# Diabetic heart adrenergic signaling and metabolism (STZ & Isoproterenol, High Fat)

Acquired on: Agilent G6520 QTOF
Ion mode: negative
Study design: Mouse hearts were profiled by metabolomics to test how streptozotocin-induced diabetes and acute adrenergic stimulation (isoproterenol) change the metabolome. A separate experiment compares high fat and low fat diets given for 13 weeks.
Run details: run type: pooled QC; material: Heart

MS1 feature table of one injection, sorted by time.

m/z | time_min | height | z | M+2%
435.266 | 26.82 | 1.0e3 | - | -
247.033 | 26.84 | 1.1e3 | - | -
230.974 | 26.84 | 1.0e3 | - | -
509.115 | 26.84 | 9.4e2 | - | -
589.252 | 26.85 | 2.1e3 | 1 | -
272.088 | 26.85 | 1.8e3 | - | -
428.990 | 26.85 | 1.0e3 | - | -
446.997 | 26.85 | 1.0e3 | 1 | -
590.265 | 26.85 | 8.6e2 | - | -
679.193 | 26.87 | 2.2e3 | 1 | 48
563.095 | 26.87 | 1.3e3 | - | -
393.015 | 26.87 | 1.1e3 | - | -
564.096 | 26.87 | 8.2e2 | - | -
486.624 | 26.89 | 8.4e2 | - | -
174.051 | 26.89 | 8.3e2 | - | -
171.129 | 26.90 | 2.2e3 | - | -
566.253 | 26.90 | 1.8e3 | - | -
938.968 | 26.90 | 9.3e2 | - | -
611.293 | 26.92 | 3.0e3 | 1 | 15
563.237 | 26.92 | 1.8e3 | - | -
280.969 | 26.92 | 1.2e3 | - | -
335.172 | 26.92 | 9.4e2 | - | -
146.019 | 26.92 | 9.1e2 | - | -
330.961 | 26.95 | 1.4e3 | - | -
399.036 | 26.97 | 2.7e3 | 1 | 49
346.052 | 26.99 | 9.3e2 | - | -
984.224 | 26.99 | 8.6e2 | - | -
463.263 | 26.99 | 8.3e2 | - | -
1123.393 | 27.00 | 1.4e3 | - | -
421.208 | 27.00 | 1.1e3 | - | -
380.960 | 27.02 | 2.3e3 | - | -
444.957 | 27.02 | 1.4e3 | - | -
260.907 | 27.02 | 1.1e3 | - | -
325.015 | 27.02 | 1.1e3 | - | -
316.867 | 27.02 | 9.4e2 | - | -
998.563 | 27.02 | 8.4e2 | - | -
430.956 | 27.05 | 3.6e3 | - | -
667.295 | 27.05 | 1.8e3 | 1 | -
592.279 | 27.05 | 1.8e3 | - | -
494.951 | 27.07 | 2.0e3 | - | -
1123.263 | 27.07 | 1.6e3 | - | -
522.093 | 27.07 | 1.2e3 | - | -
293.162 | 27.07 | 8.5e2 | - | -
1123.513 | 27.09 | 1.4e3 | - | -
480.952 | 27.10 | 2.5e3 | - | -
199.158 | 27.12 | 1.4e3 | - | -
544.944 | 27.12 | 1.3e3 | - | -
459.003 | 27.12 | 8.3e2 | - | -
423.025 | 27.14 | 1.0e3 | - | -
530.946 | 27.17 | 1.4e3 | - | -
522.089 | 27.19 | 2.2e3 | - | -
433.261 | 27.19 | 2.1e3 | - | -
523.078 | 27.20 | 1.1e3 | - | -
622.304 | 27.20 | 1.0e3 | - | -
277.203 | 27.20 | 8.2e2 | - | -
353.184 | 27.22 | 1.1e3 | - | -
385.048 | 27.22 | 9.0e2 | - | -
383.050 | 27.22 | 8.7e2 | - | -
775.247 | 27.22 | 8.3e2 | - | -
227.189 | 27.24 | 4.1e3 | 1 | -
309.159 | 27.24 | 1.5e3 | - | -
279.150 | 27.24 | 1.3e3 | - | -
297.139 | 27.24 | 1.2e3 | - | -
427.125 | 27.24 | 9.5e2 | - | -
693.946 | 27.24 | 8.3e2 | - | -
565.038 | 27.27 | 1.0e3 | - | -
138.932 | 27.27 | 8.7e2 | - | -
253.204 | 27.28 | 8.8e2 | - | -
311.153 | 27.30 | 3.8e3 | 1 | -
523.084 | 27.30 | 1.1e3 | - | -
327.217 | 27.32 | 3.0e3 | 1 | -
241.205 | 27.33 | 2.8e3 | - | -
303.218 | 27.33 | 1.8e3 | - | -
329.232 | 27.33 | 1.4e3 | - | -
485.068 | 27.33 | 1.2e3 | - | -
359.101 | 27.35 | 2.7e3 | - | -
305.232 | 27.35 | 9.3e2 | - | -
349.186 | 27.35 | 8.7e2 | - | -
582.052 | 27.35 | 8.5e2 | - | -
325.169 | 27.37 | 4.5e3 | 1 | -
543.078 | 27.38 | 3.7e3 | 1 | 40
282.238 | 27.38 | 2.7e3 | - | -
427.119 | 27.38 | 1.8e3 | - | -
569.073 | 27.38 | 9.4e2 | 1 | -
580.053 | 27.40 | 1.6e3 | - | -
599.296 | 27.40 | 1.5e3 | 1 | -
337.190 | 27.40 | 1.4e3 | - | -
381.216 | 27.40 | 1.1e3 | - | -
579.056 | 27.42 | 2.8e3 | 1 | 67
524.261 | 27.42 | 1.7e3 | 1 | -
595.107 | 27.42 | 9.4e2 | 1 | -
485.063 | 27.43 | 1.7e3 | - | -
307.181 | 27.43 | 1.5e3 | - | -
593.106 | 27.43 | 1.5e3 | - | -
463.099 | 27.43 | 8.4e2 | - | -
446.109 | 27.43 | 8.2e2 | - | -
339.184 | 27.45 | 2.0e3 | - | -
487.061 | 27.45 | 1.6e3 | 1 | -
409.218 | 27.47 | 3.1e3 | - | -
971.471 | 27.47 | 1.4e3 | - | -
556.302 | 27.47 | 9.5e2 | - | -
321.196 | 27.48 | 1.3e3 | - | -
447.254 | 27.48 | 8.9e2 | - | -
351.202 | 27.50 | 1.1e3 | - | -
195.894 | 27.50 | 9.2e2 | - | -
269.234 | 27.52 | 1.8e3 | - | -
435.240 | 27.52 | 9.7e2 | - | -
792.530 | 27.52 | 8.4e2 | - | -
482.229 | 27.53 | 1.1e3 | - | -
972.476 | 27.53 | 9.7e2 | - | -
196.894 | 27.53 | 8.3e2 | - | -
699.288 | 27.55 | 1.1e3 | - | -
395.231 | 27.55 | 1.0e3 | - | -
777.261 | 27.55 | 8.7e2 | 1 | -
433.277 | 27.57 | 1.4e3 | - | -
422.212 | 27.57 | 1.2e3 | - | -
791.533 | 27.57 | 8.1e2 | - | -
558.437 | 27.58 | 1.1e3 | - | -
653.072 | 27.62 | 1.3e3 | 1 | 63
247.030 | 27.62 | 9.6e2 | - | -
910.518 | 27.62 | 8.6e2 | - | -
557.435 | 27.63 | 2.2e3 | - | -
309.263 | 27.63 | 1.1e3 | - | -
306.061 | 27.63 | 8.7e2 | - | -
332.252 | 27.63 | 8.4e2 | - | -
560.457 | 27.63 | 8.3e2 | - | -
779.460 | 27.63 | 8.2e2 | - | -
461.731 | 27.67 | 1.9e3 | - | -
288.894 | 27.67 | 9.7e2 | - | -
260.907 | 27.67 | 8.6e2 | - | -
909.513 | 27.70 | 1.7e3 | - | -
194.897 | 27.72 | 3.3e3 | - | -
116.954 | 27.73 | 1.2e3 | - | -
1067.463 | 27.73 | 8.4e2 | - | -
197.798 | 27.75 | 1.0e3 | - | -
559.450 | 27.77 | 2.8e3 | - | -
518.130 | 27.77 | 1.2e3 | - | -
959.940 | 27.77 | 1.2e3 | - | -
393.225 | 27.78 | 2.6e3 | 1 | -
479.155 | 27.80 | 3.7e3 | 1 | 26
461.233 | 27.82 | 3.5e3 | - | -
332.256 | 27.82 | 9.7e2 | - | -
461.237 | 27.83 | 3.1e3 | - | -
714.161 | 27.83 | 2.6e3 | - | -
289.049 | 27.83 | 9.6e2 | - | -
533.434 | 27.83 | 9.1e2 | - | -
1187.707 | 27.85 | 8.5e2 | - | -
463.259 | 27.85 | 8.2e2 | - | -
487.263 | 27.85 | 8.1e2 | - | -
715.157 | 27.87 | 3.0e3 | - | -
584.333 | 27.87 | 8.8e2 | - | -
437.253 | 27.87 | 8.4e2 | - | -
945.468 | 27.88 | 1.4e3 | - | -
466.112 | 27.88 | 8.3e2 | - | -
913.538 | 27.91 | 2.0e3 | - | -
716.158 | 27.91 | 1.5e3 | - | -
369.223 | 27.93 | 9.5e2 | - | -
480.287 | 27.95 | 1.2e3 | - | -
247.032 | 27.95 | 8.4e2 | - | -
211.070 | 27.96 | 1.2e3 | - | -
560.453 | 27.98 | 1.2e3 | - | -
791.542 | 27.98 | 1.1e3 | - | -
907.498 | 28.01 | 2.6e3 | 1 | -
234.912 | 28.03 | 8.9e2 | - | -
949.487 | 28.05 | 1.1e3 | - | -
422.212 | 28.05 | 1.0e3 | - | -
773.124 | 28.06 | 2.8e3 | 1 | 70
461.239 | 28.06 | 1.8e3 | - | -
122.961 | 28.06 | 1.0e3 | - | -
577.113 | 28.08 | 1.4e3 | - | -
575.095 | 28.08 | 1.0e3 | - | -
579.113 | 28.08 | 8.9e2 | - | -
621.294 | 28.10 | 1.3e3 | - | -
174.049 | 28.10 | 8.7e2 | - | -
380.960 | 28.10 | 8.2e2 | - | -
433.276 | 28.11 | 9.8e2 | - | -
832.547 | 28.13 | 1.5e3 | - | -
967.512 | 28.13 | 1.3e3 | 1 | -
325.017 | 28.13 | 9.6e2 | - | -
367.227 | 28.15 | 2.5e3 | 1 | -
539.122 | 28.15 | 9.9e2 | 1 | -
116.954 | 28.15 | 9.6e2 | - | -
943.475 | 28.16 | 1.9e3 | - | -
945.479 | 28.16 | 1.5e3 | - | -
208.926 | 28.16 | 1.1e3 | - | -
407.253 | 28.18 | 9.2e2 | - | -
391.270 | 28.20 | 2.3e3 | 1 | -
623.325 | 28.20 | 2.1e3 | - | -
810.488 | 28.20 | 1.0e3 | - | -
973.486 | 28.20 | 8.7e2 | - | -
332.254 | 28.21 | 1.7e3 | - | -
820.536 | 28.21 | 1.0e3 | - | -
640.186 | 28.23 | 1.4e3 | - | -
589.147 | 28.25 | 1.8e3 | 1 | 57
553.171 | 28.25 | 1.2e3 | 1 | -
624.327 | 28.25 | 8.2e2 | - | -
621.282 | 28.26 | 9.7e2 | - | -
897.555 | 28.26 | 9.1e2 | - | -
603.937 | 28.28 | 1.4e3 | - | -
561.465 | 28.28 | 1.2e3 | - | -
989.487 | 28.31 | 9.8e2 | - | -
673.453 | 28.31 | 8.1e2 | - | -
765.503 | 28.35 | 1.4e3 | - | -
944.478 | 28.36 | 1.2e3 | - | -
463.126 | 28.38 | 1.2e3 | 1 | -
830.259 | 28.38 | 1.0e3 | - | -
810.491 | 28.38 | 9.2e2 | - | -
791.534 | 28.46 | 1.2e3 | - | -
699.450 | 28.46 | 9.6e2 | - | -
462.243 | 28.48 | 8.4e2 | - | -
965.478 | 28.53 | 9.6e2 | - | -
116.954 | 28.54 | 1.1e3 | - | -
971.471 | 28.56 | 1.2e3 | - | -
1185.694 | 28.58 | 3.9e3 | 1 | -
285.085 | 28.58 | 9.5e2 | - | -
482.232 | 28.59 | 8.4e2 | - | -
282.239 | 28.59 | 8.3e2 | - | -
232.912 | 28.63 | 1.6e3 | - | -
392.272 | 28.63 | 1.0e3 | - | -
327.217 | 28.64 | 1.3e3 | 1 | -
748.476 | 28.64 | 1.2e3 | - | -
925.486 | 28.66 | 1.9e3 | - | -
866.545 | 28.66 | 9.7e2 | - | -
521.085 | 28.68 | 8.6e2 | - | -
695.148 | 28.69 | 4.1e3 | - | -
461.731 | 28.69 | 9.2e2 | - | -
146.019 | 28.71 | 1.1e3 | - | -
959.941 | 28.73 | 1.2e3 | - | -
462.237 | 28.73 | 1.0e3 | 2 | -
697.147 | 28.74 | 2.5e3 | 1 | -
644.477 | 28.74 | 1.3e3 | - | -
791.542 | 28.76 | 1.6e3 | - | -
660.175 | 28.78 | 2.5e3 | 1 | -
482.237 | 28.78 | 8.3e2 | - | -
289.044 | 28.79 | 1.0e3 | - | -
696.150 | 28.81 | 2.2e3 | - | -
262.993 | 28.81 | 8.6e2 | - | -
659.173 | 28.83 | 4.3e3 | - | -
923.472 | 28.83 | 2.9e3 | 1 | -
461.234 | 28.83 | 1.8e3 | - | -
926.491 | 28.83 | 1.1e3 | - | -
945.476 | 28.83 | 9.9e2 | - | -
247.033 | 28.83 | 8.4e2 | - | -
857.482 | 28.84 | 2.0e3 | - | -
853.244 | 28.84 | 8.7e2 | - | -
838.505 | 28.84 | 8.3e2 | - | -
1187.702 | 28.89 | 1.5e3 | - | -
792.537 | 28.89 | 1.5e3 | - | -
593.343 | 28.89 | 1.0e3 | - | -
673.224 | 28.94 | 1.6e3 | 1 | -
709.201 | 28.94 | 1.6e3 | 1 | 65
280.222 | 28.94 | 1.1e3 | - | -
820.521 | 28.96 | 1.5e3 | - | -
257.912 | 28.96 | 1.2e3 | - | -
726.524 | 28.98 | 9.6e2 | - | -
872.488 | 28.98 | 9.5e2 | - | -
858.486 | 28.98 | 8.5e2 | - | -
938.967 | 29.04 | 1.1e3 | - | -
856.480 | 29.06 | 3.3e3 | - | -
784.463 | 29.08 | 9.1e2 | - | -
837.508 | 29.09 | 4.0e3 | - | -
792.534 | 29.13 | 1.4e3 | - | -
846.473 | 29.13 | 1.0e3 | - | -
991.918 | 29.16 | 8.3e2 | - | -
208.061 | 29.19 | 8.8e2 | - | -
765.501 | 29.21 | 2.3e3 | - | -
247.030 | 29.21 | 9.6e2 | - | -
592.341 | 29.22 | 3.2e3 | 2 | -
482.233 | 29.22 | 9.3e2 | - | -
821.539 | 29.29 | 9.7e2 | - | -
391.276 | 29.29 | 9.4e2 | - | -
644.479 | 29.31 | 1.4e3 | - | -
265.134 | 29.31 | 9.1e2 | - | -
116.955 | 29.32 | 8.6e2 | - | -
791.532 | 29.34 | 1.6e3 | - | -
789.963 | 29.34 | 8.1e2 | - | -
821.533 | 29.39 | 1.2e3 | - | -
120.031 | 29.39 | 1.0e3 | - | -
112.044 | 29.39 | 1.0e3 | - | -
889.530 | 29.41 | 9.0e2 | - | -
795.524 | 29.42 | 1.0e3 | - | -
846.481 | 29.46 | 1.3e3 | - | -
777.500 | 29.47 | 1.1e3 | - | -
331.252 | 29.51 | 1.8e3 | - | -
784.461 | 29.52 | 8.7e2 | - | -
391.270 | 29.54 | 8.5e2 | - | -
389.291 | 29.56 | 1.3e3 | 1 | -
329.272 | 29.57 | 2.5e3 | 1 | -
1112.949 | 29.57 | 1.2e3 | - | -
275.094 | 29.57 | 9.0e2 | - | -
791.541 | 29.61 | 2.0e3 | - | -
465.112 | 29.66 | 1.4e3 | - | -
289.047 | 29.67 | 1.0e3 | - | -
59.010 | 29.69 | 1.2e3 | - | -
309.208 | 29.71 | 1.1e3 | - | -
789.974 | 29.72 | 8.1e2 | - | -
846.495 | 29.74 | 1.6e3 | - | -
259.908 | 29.74 | 8.9e2 | - | -
780.473 | 29.76 | 1.0e3 | - | -
232.913 | 29.77 | 1.0e3 | - | -
227.190 | 29.77 | 9.2e2 | - | -
791.531 | 29.79 | 1.9e3 | - | -
593.344 | 29.79 | 1.1e3 | - | -
780.463 | 29.79 | 1.0e3 | - | -
407.140 | 29.79 | 8.4e2 | - | -
796.285 | 29.81 | 1.1e3 | - | -
770.501 | 29.81 | 8.6e2 | - | -
831.255 | 29.85 | 3.8e3 | 1 | -
280.223 | 29.85 | 1.1e3 | - | -
723.484 | 29.94 | 1.0e3 | - | -
465.108 | 29.99 | 1.4e3 | - | -
233.033 | 29.99 | 8.9e2 | - | -
265.136 | 30.00 | 8.7e2 | - | -
241.204 | 30.00 | 8.4e2 | - | -
770.489 | 30.02 | 1.0e3 | - | -
177.032 | 30.05 | 9.6e2 | - | -
257.910 | 30.05 | 8.3e2 | - | -
791.524 | 30.07 | 1.7e3 | - | -
822.538 | 30.09 | 9.1e2 | - | -
644.482 | 30.09 | 8.8e2 | 1 | -
805.472 | 30.09 | 8.4e2 | - | -
758.542 | 30.10 | 1.1e3 | - | -
832.550 | 30.12 | 3.2e3 | - | -
817.562 | 30.12 | 9.8e2 | - | -
120.030 | 30.12 | 9.5e2 | - | -
430.956 | 30.12 | 9.3e2 | - | -
801.451 | 30.14 | 9.4e2 | - | -
1112.943 | 30.14 | 8.6e2 | 1 | -
327.218 | 30.19 | 1.8e3 | - | -
865.547 | 30.20 | 3.3e3 | - | -
777.507 | 30.20 | 1.2e3 | - | -
847.523 | 30.20 | 1.1e3 | - | -
825.572 | 30.22 | 1.3e3 | - | -
780.471 | 30.22 | 1.2e3 | 1 | -
833.552 | 30.24 | 1.9e3 | - | -
256.223 | 30.24 | 1.3e3 | - | -
779.461 | 30.29 | 2.3e3 | - | -
247.034 | 30.29 | 1.0e3 | - | -
257.911 | 30.29 | 9.9e2 | - | -
637.185 | 30.29 | 8.4e2 | 1 | -
723.484 | 30.32 | 8.4e2 | - | -
336.884 | 30.34 | 9.3e2 | - | -
826.574 | 30.34 | 8.5e2 | - | -
769.483 | 30.35 | 1.2e3 | - | -
732.509 | 30.37 | 9.8e2 | - | -
443.112 | 30.40 | 1.3e3 | - | -
391.271 | 30.42 | 8.2e2 | - | -
959.943 | 30.44 | 1.2e3 | - | -
777.502 | 30.44 | 1.1e3 | - | -
233.032 | 30.44 | 9.4e2 | - | -
759.538 | 30.48 | 9.7e2 | - | -
802.506 | 30.48 | 8.8e2 | 1 | -
866.547 | 30.50 | 1.5e3 | - | -
443.113 | 30.50 | 1.2e3 | - | -
770.499 | 30.52 | 1.0e3 | - | -
309.209 | 30.52 | 9.2e2 | - | -
814.508 | 30.55 | 9.6e2 | - | -
746.723 | 30.55 | 8.1e2 | - | -
805.463 | 30.60 | 9.3e2 | - | -
777.490 | 30.63 | 1.0e3 | - | -
780.482 | 30.63 | 9.1e2 | - | -
670.519 | 30.65 | 8.3e2 | - | -
849.520 | 30.67 | 1.3e3 | 1 | -
802.516 | 30.68 | 1.0e3 | - | -
275.092 | 30.72 | 9.3e2 | - | -
777.506 | 30.72 | 8.9e2 | - | -
797.519 | 30.73 | 1.1e3 | - | -
656.546 | 30.73 | 9.3e2 | - | -
778.503 | 30.73 | 8.9e2 | - | -
233.033 | 30.73 | 8.3e2 | - | -
770.496 | 30.75 | 1.2e3 | - | -
442.116 | 30.77 | 1.0e3 | - | -
176.035 | 30.78 | 1.6e3 | - | -
802.521 | 30.78 | 9.1e2 | - | -
804.466 | 30.80 | 9.7e2 | - | -
804.449 | 30.87 | 1.2e3 | - | -
814.506 | 30.87 | 1.0e3 | - | -
792.542 | 30.88 | 3.0e3 | - | -
673.455 | 30.88 | 2.7e3 | 1 | -
848.522 | 30.88 | 2.3e3 | - | -
248.961 | 30.88 | 1.5e3 | - | -
801.520 | 30.90 | 1.1e3 | - | -
728.504 | 30.92 | 1.1e3 | 1 | -
233.032 | 30.92 | 9.3e2 | - | -
830.476 | 30.92 | 8.3e2 | - | -
198.944 | 30.97 | 1.4e3 | - | -
701.474 | 30.97 | 8.7e2 | - | -
247.037 | 30.98 | 8.8e2 | - | -
873.561 | 31.00 | 1.1e3 | - | -
116.957 | 31.02 | 9.1e2 | - | -
211.068 | 31.05 | 2.0e3 | - | -
833.536 | 31.07 | 8.9e2 | - | -
247.034 | 31.10 | 1.1e3 | - | -
778.512 | 31.10 | 9.1e2 | - | -
793.545 | 31.11 | 1.7e3 | - | -
890.536 | 31.11 | 1.1e3 | - | -
802.518 | 31.11 | 9.2e2 | - | -
592.839 | 31.13 | 1.1e3 | - | -
758.539 | 31.15 | 2.7e3 | - | -
289.045 | 31.15 | 8.6e2 | - | -
